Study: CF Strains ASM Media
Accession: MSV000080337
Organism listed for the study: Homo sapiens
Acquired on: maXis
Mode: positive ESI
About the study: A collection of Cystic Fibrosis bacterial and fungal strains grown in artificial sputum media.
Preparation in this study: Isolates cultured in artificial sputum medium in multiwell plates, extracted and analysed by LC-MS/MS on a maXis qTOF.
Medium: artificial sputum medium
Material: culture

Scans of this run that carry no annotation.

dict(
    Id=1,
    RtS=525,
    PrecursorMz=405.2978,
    peak_list=[(79.8793, 314), (94.0681, 284), (104.0601, 218), (105.0785, 201), (121.0637, 999), (124.9989, 388), (125.0945, 257), (138.0930, 231), (149.0256, 227), (161.0601, 201), (173.1352, 209), (182.0831, 266), (184.0704, 401), (184.9892, 253), (186.9818, 201), (195.0892, 192), (232.0833, 314), (242.9614, 192), (251.1094, 253), (262.2523, 218), (264.2618, 454), (266.9538, 266), (300.2480, 244), (359.2886, 196), (373.3536, 257), (378.8857, 196), (390.3862, 253), (405.2997, 380)]
)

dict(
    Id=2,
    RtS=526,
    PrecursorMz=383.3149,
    peak_list=[(117.0723, 133), (121.1070, 135), (133.1002, 268), (135.1237, 119), (159.0683, 367), (161.1433, 139), (164.0328, 119), (172.0752, 563), (173.0771, 160), (174.0964, 146), (178.1909, 119), (186.0925, 124), (197.0933, 124), (198.0853, 117), (198.1132, 126), (205.0759, 122), (211.1552, 137), (214.1234, 160), (234.0740, 124), (242.1533, 169), (256.1849, 115), (273.2654, 268), (310.3124, 122), (334.3160, 126), (336.3545, 160), (367.3377, 151), (379.8649, 142), (383.3140, 999)]
)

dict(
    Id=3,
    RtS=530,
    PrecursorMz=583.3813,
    peak_list=[(87.0474, 112), (88.0350, 105), (169.0457, 119), (173.0210, 129), (183.1714, 109), (187.0579, 165), (189.0806, 127), (199.1611, 109), (228.0370, 110), (239.1609, 539), (264.2692, 233), (283.2595, 212), (283.3062, 136), (324.0376, 110), (335.2216, 109), (385.2141, 475), (386.2217, 158), (397.3654, 692), (398.3689, 155), (410.3600, 226), (429.6688, 131), (437.3230, 532), (437.3828, 110), (438.3243, 140), (502.4738, 105), (521.3060, 115), (550.9751, 115), (583.3790, 999)]
)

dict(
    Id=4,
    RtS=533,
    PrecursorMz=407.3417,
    peak_list=[(87.1030, 39), (121.0655, 43), (123.1170, 51), (128.0690, 34), (180.9746, 44), (181.0816, 32), (182.0852, 105), (182.1103, 44), (184.0705, 152), (195.0827, 38), (209.1122, 42), (220.1679, 39), (227.0504, 35), (236.0947, 40), (250.1684, 33), (251.1534, 49), (255.9170, 39), (264.2644, 35), (265.2804, 42), (274.9505, 42), (321.2383, 48), (325.1550, 30), (350.1870, 33), (351.0320, 33), (377.1464, 43), (393.3373, 35), (405.3135, 31), (407.3409, 999)]
)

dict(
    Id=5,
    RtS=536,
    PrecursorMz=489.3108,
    peak_list=[(120.0810, 59), (121.1026, 54), (123.0397, 39), (136.0727, 48), (137.0576, 55), (138.0555, 61), (173.9757, 56), (182.0511, 55), (198.0683, 35), (211.0857, 48), (212.0919, 42), (213.0658, 43), (213.1209, 40), (227.0413, 35), (228.0788, 53), (231.1180, 46), (242.0819, 42), (261.0718, 38), (269.0394, 51), (287.1364, 41), (307.1160, 42), (314.9063, 45), (382.2280, 43), (386.3547, 37), (395.0937, 45), (447.2915, 58), (487.2443, 42), (489.3106, 999)]
)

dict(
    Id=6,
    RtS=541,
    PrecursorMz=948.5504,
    peak_list=[(86.0948, 194), (242.3016, 164), (262.1003, 245), (262.1393, 154), (263.1009, 156), (270.1785, 145), (288.2018, 172), (289.1982, 145), (389.1769, 248), (425.1638, 293), (479.1997, 154), (528.0239, 215), (547.1272, 164), (622.8593, 148), (632.2667, 207), (650.2750, 999), (651.2761, 277), (652.3118, 154), (701.3981, 178), (723.4826, 175), (746.5945, 162), (763.3535, 350), (782.5515, 178), (814.4544, 148), (835.4109, 183), (913.5403, 186), (944.3597, 162), (947.0433, 154)]
)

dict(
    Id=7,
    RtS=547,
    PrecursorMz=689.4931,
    peak_list=[(101.0986, 96), (111.1170, 103), (117.0929, 109), (135.0798, 101), (168.0620, 108), (175.1389, 111), (184.0735, 113), (195.1253, 98), (211.1004, 98), (227.1254, 172), (260.1689, 148), (280.2696, 101), (301.1753, 109), (311.2592, 175), (327.2275, 121), (353.2315, 106), (353.2777, 98), (547.4610, 153), (549.4922, 135), (550.4878, 163), (574.5665, 98), (593.3773, 106), (685.4514, 106), (686.4440, 281), (686.6404, 106), (687.4720, 267), (687.6500, 123), (689.4944, 999)]
)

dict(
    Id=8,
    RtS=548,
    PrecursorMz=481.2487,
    peak_list=[(107.0520, 91), (115.0764, 94), (119.0855, 89), (139.0688, 93), (140.0739, 110), (140.1110, 93), (172.0567, 99), (179.0172, 93), (181.0817, 105), (182.0781, 81), (202.0950, 115), (213.1444, 107), (217.1183, 93), (221.1260, 120), (226.0751, 91), (227.0415, 80), (235.0544, 81), (235.0940, 112), (240.1900, 93), (301.0891, 83), (326.2871, 148), (397.0362, 102), (425.1853, 156), (425.2344, 117), (462.2515, 80), (462.3070, 118), (479.3196, 123), (481.2471, 999)]
)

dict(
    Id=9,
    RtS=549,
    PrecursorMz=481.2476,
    peak_list=[(87.0455, 57), (102.0924, 63), (118.8968, 76), (121.1005, 75), (126.0970, 62), (137.0717, 58), (146.0918, 80), (147.1098, 59), (175.0052, 80), (180.1423, 66), (197.0710, 63), (213.1240, 57), (224.8483, 71), (235.0970, 67), (243.0915, 70), (244.0936, 70), (275.0811, 69), (327.2857, 70), (349.1469, 98), (352.1092, 66), (409.3295, 78), (425.1778, 110), (426.1878, 120), (442.3030, 109), (455.4385, 61), (461.3056, 79), (479.5248, 65), (481.2476, 999)]
)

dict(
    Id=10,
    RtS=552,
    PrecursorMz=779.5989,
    peak_list=[(95.0886, 22), (146.9831, 45), (184.0735, 115), (381.2977, 182), (382.3037, 100), (385.2264, 20), (387.2919, 20), (421.2929, 999), (422.2953, 265), (423.2972, 61), (424.2878, 26), (575.5067, 28), (577.5166, 32), (599.4966, 23), (600.4908, 29), (723.4879, 77), (725.5088, 23)]
)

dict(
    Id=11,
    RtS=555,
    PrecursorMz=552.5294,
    peak_list=[(115.0848, 122), (181.1297, 107), (206.1219, 115), (252.0899, 126), (252.2600, 118), (261.7469, 118), (263.2542, 149), (264.2684, 999), (265.2717, 485), (266.3044, 134), (267.2947, 109), (272.0768, 128), (282.2751, 338), (287.1096, 143), (296.3409, 113), (316.2213, 187), (317.2248, 109), (331.0383, 122), (384.3024, 143), (411.2019, 111), (411.3745, 246), (411.4394, 149), (412.3794, 134), (469.9804, 120), (549.3042, 109), (550.3796, 113), (550.5551, 151), (550.6323, 210)]
)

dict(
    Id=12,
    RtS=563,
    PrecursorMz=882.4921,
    peak_list=[(127.1102, 104), (152.0817, 123), (162.0759, 102), (184.0685, 183), (208.0013, 106), (242.2926, 108), (246.9062, 130), (263.1479, 111), (283.0229, 100), (284.0729, 117), (286.9919, 100), (305.9780, 999), (306.9808, 176), (342.1468, 104), (551.4933, 111), (601.3403, 111), (603.5358, 110), (604.5276, 119), (604.5618, 102), (605.5410, 113), (705.6750, 123), (717.0154, 96), (789.5234, 113), (794.1550, 100), (864.4825, 106), (879.4604, 100), (879.5831, 96), (882.4987, 251)]
)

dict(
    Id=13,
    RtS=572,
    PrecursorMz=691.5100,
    peak_list=[(88.0480, 91), (97.0682, 91), (108.0415, 86), (117.1175, 101), (121.0961, 87), (125.0012, 88), (168.0672, 87), (171.1037, 87), (184.0745, 490), (202.1091, 156), (219.2265, 102), (239.2378, 93), (251.1535, 95), (252.2700, 93), (257.2257, 86), (260.1619, 124), (265.2678, 90), (285.9590, 86), (304.1876, 86), (353.2276, 141), (418.0098, 88), (549.4860, 282), (551.4989, 225), (552.5048, 93), (553.5165, 101), (630.5892, 90), (689.4844, 229), (691.5118, 999)]
)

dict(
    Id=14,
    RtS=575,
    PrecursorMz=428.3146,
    peak_list=[(106.0794, 134), (109.0980, 172), (121.0283, 119), (131.1694, 122), (162.0505, 119), (170.9971, 124), (172.0769, 153), (174.0362, 110), (187.0253, 138), (192.1076, 122), (202.1091, 145), (227.2003, 117), (246.8905, 167), (249.0943, 107), (256.2653, 167), (274.1830, 134), (287.9052, 126), (288.1959, 999), (288.2392, 145), (289.2026, 157), (289.2357, 136), (290.2067, 112), (297.1937, 134), (301.9934, 102), (328.8215, 114), (368.3159, 124), (371.1573, 167), (426.2885, 119)]
)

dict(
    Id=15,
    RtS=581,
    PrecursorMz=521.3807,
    peak_list=[(109.1001, 97), (121.0656, 87), (123.1193, 115), (142.9352, 103), (151.0345, 92), (161.8812, 100), (181.0711, 91), (195.0921, 100), (207.0965, 97), (210.1140, 103), (239.1255, 100), (241.0999, 107), (242.2835, 100), (245.1012, 112), (260.1591, 108), (263.2320, 89), (264.2651, 94), (267.1229, 87), (280.2648, 113), (291.0779, 110), (303.9590, 86), (377.2974, 116), (476.3851, 94), (478.3612, 113), (486.9908, 120), (519.3220, 87), (519.4237, 87), (521.3821, 999)]
)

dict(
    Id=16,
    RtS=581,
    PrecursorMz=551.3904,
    peak_list=[(85.1037, 121), (116.0787, 105), (117.0941, 119), (140.9600, 123), (153.1329, 111), (175.1447, 107), (209.0808, 107), (233.1537, 123), (239.2300, 111), (264.2663, 999), (266.2798, 149), (280.2499, 125), (282.2811, 129), (294.2780, 109), (315.2915, 155), (348.3003, 109), (363.8474, 109), (431.3892, 115), (458.2176, 109), (477.3227, 119), (492.4103, 115), (493.3680, 109), (516.5123, 159), (518.4897, 113), (534.5195, 222), (549.3715, 135), (549.4882, 184), (551.3924, 464)]
)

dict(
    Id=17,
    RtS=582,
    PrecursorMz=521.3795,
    peak_list=[(84.0907, 138), (106.0630, 142), (133.0820, 114), (179.1476, 136), (191.0291, 112), (213.9403, 114), (213.9752, 132), (226.2545, 116), (228.2413, 110), (257.2481, 106), (284.2707, 122), (285.1260, 106), (303.2211, 140), (313.2791, 130), (326.2996, 122), (328.3423, 118), (377.3474, 122), (405.2846, 110), (423.3135, 120), (470.3429, 118), (485.3600, 106), (488.3546, 110), (489.3930, 159), (490.3609, 108), (503.4369, 108), (506.5323, 112), (519.4297, 130), (521.3816, 999)]
)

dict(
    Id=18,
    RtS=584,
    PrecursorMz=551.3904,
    peak_list=[(93.0679, 111), (119.0854, 105), (121.1004, 145), (142.9563, 126), (145.0819, 132), (146.0580, 120), (154.1206, 111), (170.1480, 109), (178.0528, 109), (187.1556, 114), (208.1043, 132), (209.0681, 149), (211.2128, 109), (212.0862, 116), (221.1228, 118), (263.1928, 120), (264.2689, 999), (265.2655, 112), (279.2752, 116), (282.2798, 122), (283.2741, 107), (286.1772, 122), (373.1919, 112), (420.2151, 109), (432.3055, 143), (548.3899, 120), (549.3737, 145), (551.3853, 639)]
)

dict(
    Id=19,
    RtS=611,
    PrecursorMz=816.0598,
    peak_list=[(103.8494, 182), (117.0889, 443), (146.9894, 209), (157.1038, 252), (184.0740, 999), (185.0766, 188), (185.1164, 197), (186.1221, 310), (206.1306, 182), (207.9984, 408), (233.1767, 374), (234.1816, 174), (244.1668, 194), (246.8468, 194), (273.1832, 171), (287.1859, 313), (291.2123, 180), (317.2179, 191), (331.7369, 345), (349.2430, 197), (360.2565, 194), (392.1990, 185), (448.2930, 255), (563.3715, 174), (752.5058, 174), (779.5015, 200), (796.6642, 232), (816.0538, 275)]
)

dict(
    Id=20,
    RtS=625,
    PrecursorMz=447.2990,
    peak_list=[(170.0595, 261), (185.0485, 93), (185.0756, 81), (195.1167, 104), (198.0559, 218), (199.0603, 109), (213.0676, 189), (227.0839, 78), (237.0657, 574), (238.0738, 687), (239.0783, 108), (250.2468, 78), (251.0791, 93), (251.1393, 83), (261.0976, 78), (265.0892, 81), (279.1296, 79), (280.1629, 79), (305.1251, 102), (306.1430, 117), (307.1389, 115), (320.1421, 89), (399.2352, 81), (405.3275, 89), (405.3932, 79), (445.2372, 140), (445.3923, 122), (447.2991, 999)]
)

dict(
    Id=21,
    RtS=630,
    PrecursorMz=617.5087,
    peak_list=[(121.1005, 625), (125.0990, 247), (157.1187, 297), (237.0763, 270), (254.1647, 293), (260.0227, 266), (264.2641, 324), (282.2833, 224), (290.9319, 312), (307.9644, 243), (331.9541, 228), (379.3734, 266), (393.9678, 309), (415.9599, 239), (416.9456, 386), (455.9720, 305), (475.9977, 420), (477.9935, 340), (478.9827, 297), (540.0037, 999), (558.0159, 363), (562.2258, 239), (573.3665, 266), (594.4091, 228), (594.8939, 235), (613.8791, 235), (615.5738, 374), (617.5104, 289)]
)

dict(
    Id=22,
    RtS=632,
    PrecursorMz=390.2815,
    peak_list=[(93.0334, 93), (107.0869, 73), (121.0873, 96), (132.0976, 97), (134.0973, 85), (137.0724, 70), (141.8581, 55), (149.0158, 63), (150.0245, 127), (153.0269, 64), (165.0295, 64), (166.0271, 84), (173.0409, 78), (178.0300, 133), (186.1047, 61), (192.0446, 63), (206.0904, 72), (232.2103, 78), (249.1412, 75), (293.2928, 88), (294.3014, 64), (317.1999, 60), (322.2495, 67), (343.1967, 82), (346.2363, 82), (376.1046, 115), (388.2030, 76), (390.2823, 999)]
)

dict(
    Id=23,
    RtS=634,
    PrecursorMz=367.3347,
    peak_list=[(79.0552, 559), (95.0812, 919), (103.0607, 893), (119.0810, 999), (131.0809, 719), (137.1274, 653), (145.0961, 759), (146.0988, 733), (147.1180, 879), (148.1337, 573), (157.1210, 693), (159.1207, 746), (169.9975, 599), (170.0986, 573), (174.0490, 759), (180.0583, 666), (187.9995, 733), (209.0732, 906), (212.1034, 893), (213.0802, 719), (213.1643, 866), (247.2401, 626), (262.1874, 586), (303.1202, 573), (321.0597, 706), (324.3220, 599), (350.2944, 653), (355.3088, 839)]
)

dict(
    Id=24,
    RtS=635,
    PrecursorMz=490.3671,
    peak_list=[(103.0768, 118), (107.0889, 130), (121.1075, 152), (134.0674, 101), (161.1331, 120), (172.1190, 105), (178.1642, 105), (187.1392, 103), (201.8574, 103), (255.1255, 130), (269.2970, 103), (339.2953, 107), (355.3352, 101), (399.3002, 103), (405.3256, 298), (406.3343, 134), (408.3242, 105), (433.3219, 193), (451.0410, 124), (451.3323, 101), (462.3690, 152), (472.3553, 118), (475.4032, 115), (487.3515, 162), (488.2847, 118), (488.3681, 130), (488.4067, 176), (490.3673, 999)]
)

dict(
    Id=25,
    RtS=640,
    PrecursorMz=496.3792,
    peak_list=[(101.0747, 140), (131.0534, 118), (152.1038, 120), (190.8643, 116), (200.0345, 149), (240.2270, 136), (249.1100, 122), (260.1649, 999), (261.1691, 118), (285.8260, 122), (297.8143, 142), (311.2873, 122), (314.2001, 122), (336.1176, 127), (393.2271, 116), (405.3263, 383), (408.7908, 129), (410.3517, 238), (433.3268, 309), (434.2879, 134), (434.3198, 432), (434.3475, 142), (452.4019, 120), (453.2945, 129), (459.3668, 162), (485.2066, 125), (493.2968, 129), (493.4470, 116)]
)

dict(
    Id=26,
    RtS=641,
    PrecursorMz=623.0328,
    peak_list=[(206.9707, 122), (250.0775, 105), (252.2688, 104), (253.2658, 143), (264.2682, 343), (265.2734, 119), (283.2771, 139), (288.9333, 122), (311.0036, 114), (329.9494, 122), (331.9634, 134), (332.9409, 210), (371.9610, 119), (393.9700, 199), (395.9669, 122), (415.9735, 180), (443.3326, 113), (455.9878, 187), (456.9776, 108), (475.9891, 192), (477.9891, 400), (540.0062, 868), (558.0079, 406), (602.0201, 123), (619.3588, 143), (620.3792, 126), (620.8340, 116), (623.0344, 999)]
)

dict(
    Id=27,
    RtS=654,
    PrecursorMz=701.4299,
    peak_list=[(104.1066, 62), (123.1190, 68), (125.0009, 61), (184.0726, 999), (185.0770, 87), (232.8375, 59), (264.2669, 556), (265.2682, 199), (266.2620, 59), (282.2731, 78), (341.0917, 59), (342.0248, 59), (429.3715, 66), (447.3417, 70), (491.4852, 82), (494.4623, 68), (502.4864, 66), (520.4978, 75), (563.4960, 124), (600.5157, 62), (641.5347, 101), (642.5155, 59), (682.5528, 77), (683.5481, 56), (698.4503, 67), (698.9394, 112), (699.4940, 56), (701.4274, 720)]
)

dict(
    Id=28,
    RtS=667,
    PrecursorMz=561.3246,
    peak_list=[(183.1073, 132), (193.1978, 129), (237.0982, 132), (259.2323, 129), (264.0876, 114), (265.1774, 117), (269.2522, 132), (277.1408, 164), (281.2915, 174), (282.2816, 390), (294.1318, 112), (298.9652, 137), (309.3025, 132), (310.3147, 201), (325.3240, 114), (327.3351, 127), (351.3382, 134), (353.3531, 139), (397.0410, 166), (399.0279, 166), (443.6763, 137), (458.2862, 139), (515.3137, 328), (559.2426, 117), (559.3826, 999), (559.5175, 549), (559.6210, 127), (561.3306, 529)]
)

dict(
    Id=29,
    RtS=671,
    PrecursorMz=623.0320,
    peak_list=[(186.9654, 126), (226.9755, 137), (231.1332, 124), (264.2655, 259), (265.2696, 228), (282.2765, 186), (283.2827, 120), (285.9483, 137), (287.9404, 174), (329.9562, 126), (351.9515, 232), (354.9272, 132), (393.9745, 139), (411.0072, 157), (413.9738, 312), (415.9621, 155), (435.1042, 143), (455.9893, 438), (457.9864, 174), (475.9868, 230), (477.9899, 130), (540.0060, 999), (540.0724, 157), (558.0161, 376), (559.0035, 180), (620.3574, 190), (621.3699, 234), (623.0324, 900)]
)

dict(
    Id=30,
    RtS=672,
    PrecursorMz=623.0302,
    peak_list=[(61.0167, 143), (135.1155, 216), (211.2043, 152), (232.9895, 145), (248.2385, 156), (280.2629, 183), (287.9422, 210), (289.9465, 239), (290.0137, 219), (313.2790, 156), (371.9644, 190), (393.9681, 341), (413.9865, 174), (415.9698, 199), (421.2837, 154), (455.9812, 270), (457.0307, 163), (457.9860, 232), (475.9908, 381), (477.9910, 375), (540.0073, 952), (541.0192, 143), (541.9985, 158), (558.0181, 410), (619.3587, 305), (620.3709, 232), (621.4807, 143), (623.0298, 999)]
)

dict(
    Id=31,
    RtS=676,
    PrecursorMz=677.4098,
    peak_list=[(95.0887, 142), (117.0918, 137), (209.0779, 147), (242.2804, 117), (260.1642, 109), (264.2679, 124), (291.2407, 119), (335.1346, 186), (336.2418, 137), (392.2542, 104), (395.0703, 129), (424.3333, 114), (431.3313, 144), (470.3301, 114), (495.2838, 179), (510.2844, 127), (524.9507, 159), (551.3863, 142), (561.3687, 132), (567.0016, 114), (616.3199, 107), (616.5104, 157), (637.0404, 139), (640.6378, 152), (657.5172, 124), (675.4100, 112), (675.5106, 308), (677.4070, 999)]
)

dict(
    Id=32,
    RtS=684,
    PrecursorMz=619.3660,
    peak_list=[(77.9861, 162), (89.0619, 262), (168.0774, 212), (200.0625, 165), (226.9725, 184), (246.9372, 200), (248.2071, 203), (262.2498, 319), (263.2736, 222), (269.9376, 281), (280.2595, 203), (331.9577, 297), (387.0077, 175), (393.9640, 381), (395.9678, 178), (413.9806, 272), (455.9901, 206), (456.0176, 169), (456.9838, 165), (457.2898, 175), (475.9839, 172), (477.9814, 237), (491.3470, 184), (540.0070, 712), (540.0888, 203), (558.0203, 165), (575.3622, 212), (619.3688, 999)]
)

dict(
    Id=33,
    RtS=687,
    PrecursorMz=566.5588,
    peak_list=[(198.0802, 102), (198.1502, 140), (203.0660, 111), (211.1009, 111), (221.1177, 138), (223.2006, 109), (235.1647, 124), (236.2421, 131), (237.2361, 122), (250.0842, 135), (252.2720, 182), (264.2717, 442), (264.3076, 102), (265.2774, 220), (281.2980, 258), (282.2798, 999), (283.2827, 278), (287.1880, 193), (293.2803, 109), (299.3052, 193), (303.0557, 118), (309.3324, 162), (310.3116, 551), (311.3174, 204), (312.3206, 142), (393.2084, 109), (563.3426, 118), (564.5157, 129)]
)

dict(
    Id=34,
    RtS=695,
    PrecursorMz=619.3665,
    peak_list=[(88.0481, 245), (97.9142, 281), (117.0939, 263), (119.0899, 268), (131.0898, 294), (184.8919, 272), (198.0909, 370), (247.9944, 245), (258.9503, 299), (262.2555, 334), (290.0002, 263), (352.9416, 334), (353.8870, 245), (354.9548, 236), (381.1255, 268), (393.9734, 441), (413.9786, 558), (415.9685, 343), (437.8246, 268), (477.9829, 700), (540.0098, 999), (540.9932, 312), (548.3002, 299), (558.0219, 419), (561.8866, 245), (573.3597, 352), (617.3838, 392), (619.3643, 709)]
)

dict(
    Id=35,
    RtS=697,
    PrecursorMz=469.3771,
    peak_list=[(140.9104, 526), (145.1034, 670), (158.9605, 683), (174.0546, 868), (188.0734, 539), (195.0975, 565), (209.1238, 999), (209.1985, 526), (210.2205, 776), (239.1438, 434), (266.1522, 670), (269.2517, 394), (275.1193, 394), (284.1936, 565), (287.1798, 579), (293.1400, 539), (314.1171, 486), (316.8003, 736), (357.8131, 736), (372.1601, 473), (379.3154, 697), (382.3296, 828), (401.1982, 434), (413.1835, 802), (425.3083, 539), (440.3572, 421), (467.2784, 460), (469.3805, 920)]
)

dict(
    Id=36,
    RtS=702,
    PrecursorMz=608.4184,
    peak_list=[(87.0435, 26), (117.0743, 32), (122.1064, 53), (184.1382, 33), (189.0475, 39), (194.1432, 37), (238.2556, 34), (256.9830, 32), (264.2724, 31), (310.3215, 27), (313.2714, 28), (353.3480, 29), (359.2012, 27), (359.2615, 36), (371.1548, 27), (424.8237, 35), (441.0072, 27), (458.7952, 31), (476.3316, 31), (485.4290, 38), (493.1370, 27), (530.5204, 27), (593.3083, 27), (606.4005, 39), (606.4763, 32), (606.5756, 32), (606.8796, 32), (608.4189, 999)]
)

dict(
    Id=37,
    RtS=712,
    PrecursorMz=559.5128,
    peak_list=[(87.0436, 171), (187.1448, 175), (241.1057, 197), (254.2850, 160), (264.2692, 343), (265.2689, 204), (266.2709, 219), (271.2383, 164), (299.2120, 179), (302.2178, 153), (304.1943, 186), (316.9770, 142), (372.3208, 175), (425.3489, 215), (467.2780, 150), (513.3102, 193), (515.3193, 281), (515.3615, 164), (517.4077, 211), (532.4826, 171), (533.4233, 182), (538.5132, 146), (539.3762, 139), (557.4281, 168), (557.4630, 135), (557.5032, 124), (557.5532, 124), (559.5192, 999)]
)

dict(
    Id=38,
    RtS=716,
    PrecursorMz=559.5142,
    peak_list=[(162.0551, 287), (167.1145, 296), (212.2103, 208), (241.1051, 225), (250.7812, 187), (266.2713, 304), (267.2850, 208), (282.2710, 229), (283.1180, 254), (283.2767, 208), (317.1886, 237), (325.3190, 250), (336.3499, 179), (353.3364, 254), (421.1194, 212), (427.4166, 171), (457.3057, 291), (469.2383, 271), (482.0227, 179), (495.1957, 171), (503.3416, 233), (538.5304, 183), (542.4123, 254), (556.6011, 271), (556.7559, 229), (557.5314, 200), (557.5864, 192), (559.5146, 999)]
)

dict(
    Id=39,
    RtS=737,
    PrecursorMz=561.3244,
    peak_list=[(184.9808, 132), (191.0535, 177), (202.1059, 186), (228.0337, 156), (264.2676, 132), (281.2951, 141), (283.0515, 162), (307.3188, 156), (309.3153, 126), (310.3114, 330), (325.3302, 219), (327.3339, 117), (358.1547, 153), (362.2443, 114), (379.0321, 147), (405.2890, 141), (442.3275, 129), (469.2993, 195), (473.3732, 141), (515.3266, 315), (516.3278, 147), (545.1619, 114), (558.4276, 153), (558.4934, 180), (558.5545, 117), (559.3768, 438), (559.5162, 543), (561.3221, 999)]
)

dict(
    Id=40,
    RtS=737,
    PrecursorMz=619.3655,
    peak_list=[(115.0762, 195), (170.9682, 235), (185.1485, 227), (193.1584, 223), (227.1250, 207), (233.2229, 207), (266.2912, 251), (329.9574, 207), (333.9449, 215), (386.9995, 199), (393.9702, 318), (413.9843, 219), (415.9733, 398), (416.0160, 207), (419.2292, 199), (433.9807, 227), (455.9912, 215), (475.9908, 235), (487.2704, 199), (529.8752, 231), (540.0040, 660), (541.0141, 287), (553.0760, 199), (558.0107, 514), (559.3723, 247), (578.9672, 199), (617.4088, 259), (619.3630, 999)]
)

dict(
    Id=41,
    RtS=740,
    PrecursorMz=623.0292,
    peak_list=[(185.9443, 189), (211.0911, 182), (265.2797, 266), (272.9427, 186), (320.3295, 259), (379.3297, 231), (405.4445, 200), (413.9788, 207), (415.9796, 214), (447.3664, 196), (457.9904, 224), (475.9912, 308), (476.9995, 266), (477.9965, 287), (478.9987, 179), (505.5114, 186), (511.2608, 217), (540.0057, 999), (541.0037, 501), (558.0184, 312), (558.0887, 203), (574.3624, 172), (578.5121, 210), (582.9960, 207), (619.3674, 473), (619.5433, 235), (621.3715, 193), (623.0253, 452)]
)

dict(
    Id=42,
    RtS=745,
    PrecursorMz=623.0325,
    peak_list=[(56.9938, 258), (109.0648, 318), (121.0984, 239), (165.0019, 331), (185.1571, 253), (226.9609, 267), (263.2578, 239), (292.9190, 253), (310.9545, 295), (311.2911, 258), (329.9727, 258), (340.3551, 322), (353.9883, 285), (360.3221, 249), (393.9649, 364), (399.1301, 253), (415.9754, 424), (455.1972, 359), (455.9937, 322), (477.9825, 410), (512.2982, 272), (540.0091, 999), (543.4056, 249), (558.0137, 272), (620.3684, 442), (621.3705, 520), (621.4284, 322), (623.0255, 980)]
)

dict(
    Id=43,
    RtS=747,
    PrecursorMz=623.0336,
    peak_list=[(105.9853, 210), (225.0542, 253), (247.9287, 210), (282.2734, 203), (288.9418, 193), (290.9279, 243), (292.1845, 232), (325.1983, 218), (330.9519, 207), (333.9420, 257), (373.0428, 253), (373.9697, 214), (393.9709, 260), (395.0150, 214), (395.9717, 392), (415.9717, 328), (455.2036, 307), (455.9802, 357), (475.9848, 203), (477.9917, 285), (527.1938, 200), (535.3173, 239), (540.0070, 874), (558.0215, 489), (588.7093, 207), (619.3806, 300), (620.3715, 532), (623.0305, 999)]
)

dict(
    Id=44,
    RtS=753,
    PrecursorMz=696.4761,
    peak_list=[(87.0437, 142), (137.0462, 119), (175.1289, 129), (226.0782, 112), (337.2705, 119), (342.2463, 121), (358.2458, 98), (362.2981, 85), (399.3411, 123), (471.0719, 87), (477.2010, 85), (510.5673, 112), (524.7958, 104), (552.5197, 102), (560.4036, 94), (560.5024, 999), (561.5054, 418), (561.6095, 121), (562.0047, 148), (562.4980, 135), (563.5279, 85), (591.3602, 106), (606.9399, 131), (614.9931, 108), (675.4423, 96), (693.3781, 90), (693.4383, 92), (694.5265, 110)]
)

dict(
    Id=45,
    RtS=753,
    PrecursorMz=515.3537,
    peak_list=[(102.0945, 184), (212.1039, 132), (223.1289, 167), (229.1041, 146), (244.0690, 124), (251.0308, 167), (256.2709, 151), (257.2705, 243), (264.2646, 270), (282.8783, 170), (283.2561, 173), (289.2021, 149), (311.2880, 173), (381.8246, 105), (398.7851, 95), (413.2079, 97), (425.1690, 95), (429.3766, 162), (442.8052, 173), (453.2863, 130), (484.4147, 100), (493.2795, 124), (508.2925, 97), (511.3042, 122), (512.5125, 246), (513.3379, 130), (513.4111, 208), (515.3586, 999)]
)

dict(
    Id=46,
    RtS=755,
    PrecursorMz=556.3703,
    peak_list=[(133.0866, 435), (198.8920, 799), (260.1738, 658), (274.1372, 470), (277.1702, 376), (277.2166, 400), (282.3002, 694), (283.1693, 447), (287.1976, 576), (308.3205, 540), (312.2971, 740), (322.2584, 411), (327.2053, 540), (355.0662, 411), (360.2993, 540), (377.0156, 458), (400.3224, 423), (413.6728, 388), (435.2581, 505), (446.7208, 447), (535.3173, 540), (538.4732, 364), (542.4745, 447), (553.2690, 482), (553.3112, 564), (553.4000, 353), (554.5631, 999)]
)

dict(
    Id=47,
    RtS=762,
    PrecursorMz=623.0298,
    peak_list=[(248.9873, 282), (252.9299, 267), (254.9318, 341), (272.9760, 242), (289.9497, 346), (290.9328, 326), (314.0178, 272), (332.9286, 312), (351.9537, 321), (393.9718, 480), (395.9510, 307), (412.1490, 247), (413.9740, 247), (437.2791, 242), (455.9986, 312), (456.9791, 312), (457.9883, 272), (475.9984, 900), (477.9880, 564), (538.3928, 257), (540.0019, 999), (558.0191, 341), (560.4991, 430), (580.4174, 287), (583.4769, 321), (619.3574, 836), (620.3649, 752), (623.0390, 885)]
)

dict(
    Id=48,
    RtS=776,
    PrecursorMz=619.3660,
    peak_list=[(118.0640, 288), (145.0150, 257), (181.1593, 209), (245.9482, 305), (247.9255, 349), (251.1567, 218), (264.2720, 257), (269.9371, 249), (273.0421, 266), (282.2800, 205), (290.0206, 222), (290.9218, 288), (334.9379, 236), (351.9737, 305), (374.0293, 288), (413.9758, 353), (415.9742, 275), (455.9719, 222), (475.9811, 340), (477.9893, 401), (532.3913, 227), (540.0067, 737), (558.0170, 331), (560.4916, 380), (582.5275, 209), (616.5745, 257), (617.4178, 414), (619.3700, 999)]
)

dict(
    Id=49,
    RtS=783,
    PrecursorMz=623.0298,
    peak_list=[(218.9117, 241), (247.9289, 245), (252.2803, 254), (264.2689, 224), (289.9441, 383), (291.9369, 258), (292.9189, 250), (304.9891, 254), (311.9541, 267), (351.9597, 314), (352.9417, 224), (353.9657, 280), (382.3335, 267), (393.9712, 620), (455.9902, 250), (471.3523, 250), (475.9933, 224), (478.0013, 409), (520.9457, 293), (540.0048, 965), (541.0126, 228), (558.0123, 310), (595.3160, 215), (603.4482, 220), (619.3652, 250), (619.5980, 431), (620.3680, 530), (623.0279, 999)]
)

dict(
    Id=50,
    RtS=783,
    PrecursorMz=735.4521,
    peak_list=[(91.0445, 155), (108.0871, 158), (120.9625, 122), (131.0361, 151), (164.0073, 134), (167.9797, 134), (184.0737, 999), (187.1368, 165), (269.9536, 136), (308.2052, 122), (311.3015, 112), (425.3944, 136), (476.3545, 115), (478.2871, 117), (496.2552, 131), (575.5059, 117), (577.5250, 129), (590.7415, 148), (592.4869, 120), (592.5208, 122), (597.5031, 131), (599.4827, 120), (604.5377, 127), (618.5115, 122), (663.4369, 117), (670.6076, 127), (695.4404, 148), (735.4582, 612)]
)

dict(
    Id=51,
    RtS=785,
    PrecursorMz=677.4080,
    peak_list=[(256.2446, 39), (325.7789, 39), (398.2886, 36), (420.0034, 45), (424.0216, 45), (439.2024, 186), (440.2138, 54), (443.0892, 34), (444.0479, 35), (495.2643, 782), (496.2674, 169), (497.2739, 46), (545.4038, 34), (551.3271, 999), (552.3305, 142), (577.6198, 36), (607.3903, 749), (607.5319, 36), (608.1887, 35), (608.3937, 290), (608.4779, 47), (616.5758, 34), (617.5189, 34), (632.9721, 34), (654.9807, 42), (663.4504, 423), (664.4560, 132), (677.4122, 174)]
)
